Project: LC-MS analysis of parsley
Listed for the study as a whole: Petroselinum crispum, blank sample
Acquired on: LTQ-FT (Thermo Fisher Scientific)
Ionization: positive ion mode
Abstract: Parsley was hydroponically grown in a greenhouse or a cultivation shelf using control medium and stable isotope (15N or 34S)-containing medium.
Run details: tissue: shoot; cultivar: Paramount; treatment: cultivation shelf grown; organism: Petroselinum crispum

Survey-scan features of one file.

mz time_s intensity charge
750.205 4286 7.7e4 -
516.973 4286 7.7e4 -
217.047 4286 6.2e4 -
748.643 4286 6.0e4 -
481.134 4286 5.6e4 -
502.639 4286 5.3e4 -
518.090 4286 4.3e4 -
610.566 4286 4.1e4 -
483.723 4286 3.9e4 -
202.025 4288 9.3e4 -
843.097 4288 7.6e4 -
243.051 4288 5.7e4 1
518.464 4288 5.4e4 -
563.835 4288 4.6e4 -
839.162 4288 4.2e4 -
614.344 4290 1.3e5 -
218.052 4290 1.1e5 1
691.129 4290 1.1e5 -
964.826 4290 1.0e5 -
962.245 4290 9.5e4 -
562.953 4290 9.0e4 -
967.422 4290 7.4e4 -
614.741 4290 7.3e4 -
1124.113 4290 7.2e4 -
747.088 4290 6.3e4 -
677.023 4290 6.3e4 -
789.864 4290 6.1e4 -
372.543 4290 6.0e4 2
675.751 4290 5.9e4 -
1127.638 4290 5.7e4 -
1382.223 4290 5.5e4 -
452.566 4290 5.2e4 -
1105.793 4290 4.9e4 -
921.501 4290 4.3e4 -
846.073 4290 4.1e4 -
202.026 4291 1.3e5 -
552.909 4291 1.2e5 -
519.212 4291 9.2e4 1
502.646 4291 7.9e4 -
1120.611 4291 7.3e4 -
562.073 4291 6.9e4 -
561.196 4291 6.7e4 -
560.321 4291 6.3e4 -
959.677 4291 6.3e4 -
673.221 4291 6.1e4 -
612.647 4291 5.8e4 -
1122.359 4291 5.2e4 -
1125.873 4291 4.5e4 -
425.317 4291 4.0e4 -
966.122 4291 3.8e4 -
517.717 4293 1.0e5 -
614.321 4293 1.0e5 -
552.890 4293 9.1e4 -
691.108 4293 8.0e4 -
518.838 4293 4.2e4 -
613.692 4293 3.6e4 -
452.065 4295 6.9e4 -
353.268 4295 4.5e4 1
699.355 4299 8.2e4 1
515.321 4299 5.6e4 -
789.838 4299 4.5e4 -
1382.173 4299 4.3e4 -
1105.754 4299 3.9e4 -
614.329 4301 9.3e4 -
552.898 4301 8.1e4 -
691.117 4301 7.3e4 -
497.310 4301 5.8e4 1
502.635 4301 5.2e4 -
715.330 4302 6.4e4 1
353.268 4302 4.7e4 1
552.877 4306 4.1e4 -
409.162 4340 4.3e4 -
583.255 4344 4.0e4 1
614.312 4356 3.8e4 -
552.883 4356 3.6e4 -
249.206 4358 3.9e4 -
552.916 4369 3.7e4 -
973.573 4371 9.4e4 1
506.263 4371 3.6e4 2
990.600 4373 1.4e5 1
1011.528 4373 6.1e4 1
955.562 4373 4.4e4 1
502.648 4373 4.3e4 -
525.246 4375 1.3e5 1
509.272 4375 1.2e5 1
995.554 4377 1.0e5 1
506.167 4381 6.6e4 -
253.088 4381 5.8e4 -
694.399 4381 5.4e4 -
394.920 4381 3.8e4 -
502.617 4383 1.0e5 -
394.916 4383 6.8e4 -
368.590 4383 5.5e4 -
739.368 4383 3.8e4 -
929.452 4385 8.6e4 1
846.070 4385 7.0e4 -
518.838 4385 7.0e4 -
253.079 4385 5.6e4 -
394.927 4385 5.4e4 -
559.452 4385 4.9e4 -
747.090 4387 1.1e5 -
502.639 4387 1.1e5 -
748.644 4387 1.0e5 -
677.374 4387 9.7e4 1
1382.196 4387 8.0e4 -
1105.771 4387 7.4e4 -
394.932 4387 7.0e4 -
650.176 4387 6.9e4 2
921.483 4387 5.9e4 -
483.721 4387 5.9e4 -
460.752 4387 5.7e4 -
368.604 4387 5.6e4 -
425.311 4387 4.7e4 -
1122.114 4387 3.7e4 -
691.132 4391 1.3e5 -
552.910 4391 1.2e5 -
502.648 4391 8.0e4 -
394.932 4391 5.5e4 -
671.965 4391 5.4e4 -
368.610 4391 4.7e4 -
957.128 4391 3.8e4 -
843.097 4393 1.3e5 -
502.623 4393 1.3e5 -
516.975 4393 1.3e5 -
1120.613 4393 1.3e5 -
562.073 4393 1.2e5 -
614.740 4393 1.2e5 -
1124.113 4393 1.2e5 -
560.323 4393 1.1e5 -
959.680 4393 1.1e5 -
518.464 4393 1.0e5 -
1127.635 4393 1.0e5 -
612.647 4393 1.0e5 -
1122.360 4393 9.8e4 -
481.135 4393 8.9e4 -
1125.871 4393 8.1e4 -
563.834 4393 8.0e4 -
518.091 4393 7.5e4 2
610.568 4393 7.4e4 -
368.594 4393 7.3e4 -
1353.994 4393 6.4e4 -
425.299 4393 6.1e4 -
480.492 4393 6.0e4 -
966.121 4393 5.9e4 -
1343.881 4393 5.8e4 -
1129.405 4393 5.8e4 -
1348.916 4393 5.6e4 -
519.587 4393 5.6e4 2
845.077 4393 5.3e4 -
479.852 4393 5.2e4 -
564.719 4393 5.1e4 -
960.961 4393 4.9e4 -
519.962 4393 4.8e4 -
963.534 4393 4.7e4 -
217.049 4393 4.4e4 -
561.634 4393 4.1e4 -
516.233 4393 4.0e4 -
750.205 4395 1.3e5 -
967.419 4395 1.3e5 -
561.196 4395 1.1e5 -
502.630 4395 1.1e5 -
789.836 4395 1.1e5 -
677.022 4395 1.1e5 -
675.750 4395 1.0e5 -
673.222 4395 9.8e4 -
1382.159 4395 8.8e4 -
394.922 4395 8.8e4 -
1105.744 4395 7.9e4 -
613.692 4395 7.5e4 -
847.066 4395 7.4e4 -
839.166 4395 7.4e4 -
615.792 4395 6.1e4 -
425.305 4395 5.7e4 -
520.714 4395 5.6e4 -
368.599 4395 5.4e4 -
751.771 4395 5.4e4 -
840.146 4395 5.2e4 -
483.072 4395 5.1e4 -
560.759 4395 4.8e4 -
481.779 4395 4.7e4 -
482.101 4395 4.5e4 -
562.512 4395 4.4e4 -
520.338 4395 4.3e4 -
480.172 4395 4.2e4 -
691.113 4397 1.4e5 -
650.177 4397 5.6e4 -
921.468 4397 5.6e4 -
450.505 4397 4.9e4 -
614.299 4402 5.3e4 -
599.393 4406 4.6e4 -
614.339 4412 4.5e4 -
476.277 4414 9.5e4 1
259.180 4437 9.0e4 -
615.404 4437 8.8e4 1
253.086 4469 7.2e4 -
253.086 4493 5.1e4 -
614.311 4493 4.5e4 -
552.879 4493 3.9e4 -
650.223 4502 5.8e4 1
765.202 4504 7.6e4 2
622.159 4504 4.6e4 2
671.152 4504 4.4e4 -
607.154 4506 1.4e5 2
641.261 4506 8.6e4 1
630.145 4506 5.4e4 2
233.044 4506 3.9e4 -
203.033 4508 1.2e5 -
244.060 4508 8.2e4 -
878.731 4508 5.8e4 -
599.165 4508 4.1e4 -
287.082 4508 3.9e4 -
492.611 4510 1.2e5 2
490.133 4510 5.9e4 2
893.237 4510 5.0e4 2
470.121 4510 3.8e4 -
603.186 4512 1.3e5 1
502.649 4512 1.1e5 -
789.864 4512 1.0e5 -
394.940 4512 9.0e4 -
425.320 4512 6.3e4 -
478.605 4512 4.7e4 -
520.213 4512 4.1e4 -
502.637 4513 1.3e5 -
789.838 4513 1.2e5 -
1382.188 4513 1.1e5 -
1105.761 4513 9.3e4 -
584.160 4513 8.5e4 -
425.306 4513 7.5e4 -
921.473 4513 7.4e4 -
368.601 4513 6.4e4 -
963.534 4513 4.9e4 -
600.621 4513 4.0e4 -
479.591 4513 3.7e4 -
561.196 4515 1.3e5 -
677.022 4515 1.3e5 -
502.643 4515 1.3e5 -
959.678 4515 1.2e5 -
612.647 4515 1.2e5 -
518.464 4515 1.2e5 -
847.068 4515 9.1e4 -
839.164 4515 8.4e4 -
846.072 4515 7.9e4 -
518.090 4515 7.7e4 -
394.932 4515 7.6e4 -
673.100 4515 7.3e4 1
560.759 4515 7.0e4 -
845.078 4515 6.9e4 -
966.122 4515 6.8e4 -
615.793 4515 6.8e4 -
595.157 4515 6.5e4 -
559.450 4515 6.4e4 -
482.102 4515 6.1e4 -
841.126 4515 6.0e4 -
743.679 4515 5.9e4 2
1162.370 4515 5.6e4 1
519.963 4515 5.4e4 -
611.131 4515 5.3e4 -
561.634 4515 5.3e4 -
552.917 4515 5.0e4 -
599.137 4515 4.9e4 -
493.114 4515 4.9e4 -
451.070 4515 4.7e4 -
960.960 4515 4.6e4 -
480.813 4515 4.3e4 -
840.144 4515 4.2e4 -
957.125 4515 4.1e4 -
614.354 4515 4.1e4 -
555.165 4515 3.9e4 -
747.866 4515 3.8e4 -
560.322 4517 1.4e5 -
747.089 4517 1.3e5 -
748.644 4517 1.2e5 -
502.631 4517 1.1e5 -
481.134 4517 1.0e5 -
563.835 4517 9.9e4 -
518.838 4517 8.8e4 -
610.567 4517 8.7e4 -
613.692 4517 8.5e4 -
1343.882 4517 7.6e4 -
671.964 4517 7.6e4 -
519.587 4517 7.5e4 2
483.722 4517 7.5e4 -
394.928 4517 7.3e4 -
1353.996 4517 7.2e4 -
287.084 4517 7.2e4 -
1348.917 4517 7.0e4 -
394.923 4517 6.1e4 -
479.851 4517 6.1e4 -
520.715 4517 6.1e4 -
368.593 4517 6.1e4 -
490.635 4517 6.0e4 -
674.484 4517 6.0e4 -
483.073 4517 5.9e4 -
480.171 4517 5.4e4 -
520.339 4517 5.2e4 -
425.296 4517 4.4e4 -
448.260 4517 4.2e4 -
516.726 4517 3.9e4 -
327.689 4517 3.8e4 -
611.605 4517 3.8e4 -
749.424 4517 3.7e4 -
527.073 4517 3.7e4 -
1124.113 4518 1.3e5 -
673.221 4518 1.2e5 -
1127.636 4518 1.2e5 -
859.259 4518 1.2e5 1
244.060 4518 1.2e5 -
599.637 4518 1.0e5 -
1125.872 4518 8.8e4 -
460.753 4518 7.1e4 -
480.492 4518 6.7e4 -
612.662 4518 6.6e4 2
368.604 4518 6.5e4 -
751.772 4518 6.1e4 -
481.779 4518 6.0e4 -
516.232 4518 5.8e4 -
1118.869 4518 4.5e4 -
622.633 4518 4.4e4 -
517.345 4518 3.7e4 -
675.751 4520 1.2e5 -
1122.359 4520 1.1e5 -
450.506 4520 5.7e4 -
1129.406 4520 5.0e4 -
562.512 4520 5.0e4 -
564.720 4520 4.8e4 -
425.290 4520 4.7e4 -
745.540 4520 4.5e4 -
621.736 4520 4.2e4 -
450.788 4520 3.8e4 -
625.090 4520 3.7e4 -
590.202 4522 9.7e4 -
469.620 4522 8.7e4 2
584.661 4522 6.7e4 2
502.624 4523 1.2e5 -
1382.141 4523 1.1e5 -
789.823 4523 9.8e4 -
1105.731 4523 8.0e4 -
394.920 4523 7.1e4 -
287.084 4523 5.8e4 -
425.299 4523 5.7e4 -
460.740 4523 5.6e4 -
490.133 4525 1.1e5 -
394.914 4525 5.7e4 -
460.728 4525 4.7e4 -
329.121 4525 4.0e4 -
813.230 4527 9.6e4 2
502.614 4527 7.8e4 -
368.594 4527 4.7e4 -
394.907 4527 4.2e4 -
691.076 4527 4.0e4 -
622.238 4527 3.8e4 -
368.581 4527 3.7e4 -
767.210 4529 7.1e4 1
678.174 4529 3.9e4 2
751.235 4531 1.1e5 1
517.185 4532 6.7e4 -
751.236 4534 8.7e4 1
711.244 4534 3.6e4 -
614.318 4539 6.6e4 -
518.324 4556 1.3e5 1
661.379 4556 6.2e4 1
696.416 4558 1.0e5 1
552.863 4558 4.4e4 -
552.886 4562 4.5e4 -
502.613 4564 3.8e4 -
614.307 4565 6.3e4 -
552.874 4565 5.6e4 -
261.196 4571 5.4e4 1
614.339 4571 4.2e4 -
439.332 4571 4.1e4 1
614.321 4573 6.7e4 -
402.357 4573 5.1e4 -
552.902 4573 4.4e4 -
552.889 4579 5.9e4 -
502.632 4579 3.8e4 -
614.330 4583 4.8e4 -
715.274 4583 4.3e4 1
691.118 4583 3.8e4 -
220.170 4589 1.2e5 -
489.284 4617 1.2e5 1
529.277 4617 6.3e4 1
495.162 4619 3.8e4 1
545.251 4623 5.4e4 1
273.196 4649 1.4e5 1
679.390 4649 5.9e4 1
696.416 4651 4.2e4 1
489.306 4653 7.5e4 1
506.332 4653 7.1e4 1
471.295 4655 6.8e4 1
485.287 4661 4.3e4 -
614.329 4663 3.9e4 -
614.294 4674 3.7e4 -
1102.318 4679 1.4e5 -
1469.421 4679 8.9e4 3
614.326 4682 4.1e4 -
552.885 4684 3.9e4 -
337.274 4695 1.0e5 1
955.579 4695 7.6e4 1
381.203 4697 9.7e4 1
836.508 4697 8.1e4 1
